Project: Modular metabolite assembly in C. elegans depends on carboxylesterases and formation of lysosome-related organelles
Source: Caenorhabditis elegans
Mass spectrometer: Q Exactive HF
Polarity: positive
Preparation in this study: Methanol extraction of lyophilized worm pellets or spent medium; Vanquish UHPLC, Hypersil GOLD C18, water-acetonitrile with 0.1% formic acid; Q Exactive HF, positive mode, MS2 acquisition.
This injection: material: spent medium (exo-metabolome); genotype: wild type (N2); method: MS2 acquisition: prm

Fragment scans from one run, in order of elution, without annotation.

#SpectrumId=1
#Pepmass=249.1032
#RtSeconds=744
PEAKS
{69.0707, 45.16}
{81.0452, 82.06}
{86.0970, 100.00}
{92.0313, 46.49}
{95.0859, 51.50}
{107.0860, 90.24}
{113.0600, 80.91}
{119.0497, 95.80}
{121.1019, 78.30}
{133.1016, 55.78}
{135.1161, 46.10}
{137.0716, 80.82}
{190.1580, 59.80}
{249.1019, 55.99}

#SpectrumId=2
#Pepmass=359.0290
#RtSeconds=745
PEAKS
{69.0708, 8.62}
{73.8748, 4.68}
{79.1111, 5.96}
{81.0708, 6.73}
{86.0970, 13.20}
{95.0866, 7.56}
{221.0719, 8.83}
{235.2198, 7.43}
{255.1280, 9.16}
{257.1423, 100.00}
{275.1510, 26.95}

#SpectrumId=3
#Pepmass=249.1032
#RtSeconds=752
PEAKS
{67.0214, 27.66}
{81.0705, 32.19}
{86.0975, 61.95}
{93.0706, 47.31}
{95.0861, 40.77}
{121.1016, 45.59}
{123.0820, 34.08}
{132.0810, 36.33}
{189.1271, 32.16}
{208.0997, 70.59}
{219.0927, 100.00}
{220.1002, 47.60}
{249.1027, 92.25}

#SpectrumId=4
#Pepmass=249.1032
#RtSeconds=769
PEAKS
{55.0550, 45.64}
{67.0020, 30.12}
{67.0549, 27.33}
{69.0708, 31.11}
{81.0705, 53.12}
{86.0968, 42.00}
{95.0859, 56.45}
{105.0702, 47.71}
{109.1018, 49.12}
{119.0859, 27.91}
{149.0954, 27.39}
{157.0995, 27.72}
{216.0927, 26.60}
{249.1016, 100.00}

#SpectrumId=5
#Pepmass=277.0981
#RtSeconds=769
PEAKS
{57.0706, 12.76}
{131.0855, 2.09}
{159.1165, 3.20}
{179.1066, 8.09}
{219.1386, 2.80}
{235.1693, 100.00}

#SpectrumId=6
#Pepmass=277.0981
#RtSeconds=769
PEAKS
{57.0707, 15.67}
{159.1173, 3.23}
{179.1067, 10.36}
{183.1166, 2.18}
{219.1378, 2.08}
{235.1693, 100.00}

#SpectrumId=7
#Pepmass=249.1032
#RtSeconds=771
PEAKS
{67.0550, 44.80}
{69.0705, 41.05}
{86.0973, 64.08}
{92.0305, 42.54}
{93.0704, 51.22}
{95.0859, 81.41}
{105.0701, 50.15}
{119.0862, 62.01}
{121.1014, 80.64}
{137.1075, 41.05}
{147.1176, 42.58}
{175.0581, 64.54}
{226.0435, 45.37}
{249.1028, 100.00}

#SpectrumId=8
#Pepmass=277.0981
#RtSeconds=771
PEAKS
{57.0706, 11.05}
{125.0962, 2.26}
{149.0233, 4.09}
{159.0804, 2.68}
{159.1167, 3.35}
{179.1067, 8.54}
{183.1171, 2.21}
{219.1383, 2.36}
{235.1693, 100.00}

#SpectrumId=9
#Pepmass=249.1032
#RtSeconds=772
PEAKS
{67.0551, 31.24}
{81.0705, 40.18}
{86.0969, 37.19}
{95.0862, 38.00}
{105.0702, 32.95}
{107.0858, 39.65}
{109.1015, 44.35}
{119.0854, 44.83}
{121.1018, 40.11}
{133.1010, 41.26}
{147.1172, 30.86}
{189.1634, 48.37}
{226.0462, 29.81}
{249.1017, 100.00}

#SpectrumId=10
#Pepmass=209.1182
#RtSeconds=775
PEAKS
{69.0707, 69.50}
{81.0708, 43.28}
{83.0499, 53.97}
{83.0861, 43.42}
{86.0968, 62.76}
{93.0705, 44.22}
{95.0858, 65.82}
{97.1017, 43.11}
{107.0857, 48.92}
{121.1017, 63.04}
{123.0238, 39.40}
{135.1174, 70.69}
{149.1158, 100.00}
{191.1190, 50.34}

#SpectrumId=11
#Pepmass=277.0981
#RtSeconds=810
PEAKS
{81.0704, 68.19}
{84.0811, 40.21}
{92.0304, 54.62}
{93.0702, 48.33}
{95.0860, 100.00}
{99.0445, 66.22}
{107.0859, 58.85}
{109.1019, 40.17}
{121.1015, 65.69}
{135.1176, 45.21}
{191.1786, 53.02}

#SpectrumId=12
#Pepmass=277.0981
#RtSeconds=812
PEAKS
{69.0708, 44.75}
{81.0704, 57.73}
{85.0650, 46.55}
{92.0310, 70.75}
{93.0702, 49.50}
{99.0444, 84.84}
{107.0858, 100.00}
{108.0812, 64.09}
{121.1015, 76.72}
{133.1012, 49.92}
{161.1322, 52.37}
{174.1827, 45.67}
{201.1631, 49.39}
{260.2379, 56.93}

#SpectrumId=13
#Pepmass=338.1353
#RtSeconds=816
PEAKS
{57.0345, 3.90}
{57.0707, 3.74}
{62.0607, 4.31}
{67.0549, 3.37}
{69.0707, 8.22}
{81.0708, 5.12}
{84.0813, 4.13}
{86.0974, 3.96}
{92.0307, 4.27}
{95.0860, 3.36}
{200.0504, 2.99}
{221.2011, 100.00}
{301.2899, 3.56}
{320.2769, 5.43}

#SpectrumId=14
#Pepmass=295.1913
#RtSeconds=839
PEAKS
{57.0705, 3.75}
{70.0661, 4.44}
{84.0808, 3.77}
{86.0971, 3.76}
{92.0300, 3.88}
{109.1012, 4.32}
{123.0919, 3.66}
{221.7880, 3.73}
{222.2546, 3.55}
{223.2177, 3.84}
{234.9816, 7.27}
{252.9929, 100.00}
{277.2637, 12.09}
{280.9882, 31.35}

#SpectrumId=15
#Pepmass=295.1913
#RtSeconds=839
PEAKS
{70.0659, 2.78}
{123.0919, 2.50}
{234.9831, 6.29}
{252.9928, 100.00}
{277.2639, 7.77}
{280.9877, 27.20}

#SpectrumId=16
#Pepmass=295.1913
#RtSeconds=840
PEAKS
{234.9830, 5.18}
{252.9929, 100.00}
{277.2628, 4.38}
{280.9876, 27.22}

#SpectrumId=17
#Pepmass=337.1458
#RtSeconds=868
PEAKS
{55.0549, 2.01}
{67.0548, 3.63}
{69.0705, 4.65}
{81.0704, 6.31}
{95.0859, 4.30}
{109.1016, 3.07}
{277.2638, 58.47}
{291.2801, 2.68}
{319.2744, 100.00}
{337.1456, 2.16}

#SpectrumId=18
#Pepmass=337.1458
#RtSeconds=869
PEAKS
{67.0549, 3.16}
{69.0703, 2.33}
{81.0706, 3.36}
{95.0857, 2.55}
{277.2638, 55.27}
{291.2787, 2.82}
{319.2744, 100.00}
{337.1466, 2.92}

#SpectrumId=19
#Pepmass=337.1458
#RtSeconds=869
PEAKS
{67.0549, 2.19}
{81.0705, 2.11}
{277.2638, 56.25}
{291.2790, 2.17}
{319.2744, 100.00}
{337.1477, 2.93}

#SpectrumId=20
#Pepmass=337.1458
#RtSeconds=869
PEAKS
{69.0705, 2.09}
{81.0704, 2.47}
{95.0859, 2.09}
{277.2637, 56.57}
{291.2792, 2.42}
{319.2743, 100.00}
{337.1479, 3.17}

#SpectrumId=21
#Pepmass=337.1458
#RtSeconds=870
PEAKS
{277.2636, 57.08}
{291.2792, 2.23}
{305.2578, 2.59}
{319.2743, 100.00}
{337.1479, 3.17}

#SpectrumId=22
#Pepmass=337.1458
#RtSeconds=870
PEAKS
{277.2637, 60.95}
{291.2794, 2.15}
{305.2588, 3.08}
{319.2743, 100.00}
{337.1479, 2.91}

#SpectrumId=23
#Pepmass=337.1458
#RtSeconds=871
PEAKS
{263.2480, 2.21}
{277.2637, 59.61}
{291.2794, 2.37}
{305.2584, 4.42}
{319.2743, 100.00}

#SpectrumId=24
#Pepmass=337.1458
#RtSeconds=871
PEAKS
{263.2480, 2.76}
{277.2636, 58.09}
{291.2792, 2.38}
{305.2584, 4.44}
{319.2743, 100.00}

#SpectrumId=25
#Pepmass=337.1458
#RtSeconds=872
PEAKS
{263.2480, 3.36}
{277.2636, 58.98}
{291.2788, 2.23}
{305.2585, 6.01}
{319.2743, 100.00}

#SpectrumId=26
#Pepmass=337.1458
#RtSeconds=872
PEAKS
{263.2480, 4.41}
{277.2637, 59.07}
{305.2586, 8.13}
{319.2743, 100.00}

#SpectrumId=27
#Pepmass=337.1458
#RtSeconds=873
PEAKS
{67.0550, 2.60}
{81.0705, 3.04}
{95.0859, 3.31}
{263.2480, 5.33}
{277.2637, 60.20}
{305.2587, 11.15}
{319.2744, 100.00}

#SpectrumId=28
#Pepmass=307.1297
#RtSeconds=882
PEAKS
{57.0057, 40.75}
{57.0705, 43.93}
{84.0812, 70.79}
{86.0969, 67.02}
{116.1504, 52.25}
{165.1690, 50.60}
{190.0492, 100.00}
{256.9962, 51.15}
{257.8331, 56.76}
{262.2546, 65.32}

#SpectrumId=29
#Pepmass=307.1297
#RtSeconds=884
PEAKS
{86.0973, 8.86}
{117.0584, 6.78}
{176.0350, 21.70}
{190.0499, 100.00}
{247.0859, 27.91}
{262.2531, 12.30}
{285.6959, 4.94}
{289.2634, 8.80}
{293.0937, 8.48}
{298.2711, 5.36}

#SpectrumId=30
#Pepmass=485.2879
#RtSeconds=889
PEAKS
{58.0659, 25.34}
{60.0451, 5.80}
{86.0970, 6.00}
{355.2254, 12.92}
{485.2875, 100.00}
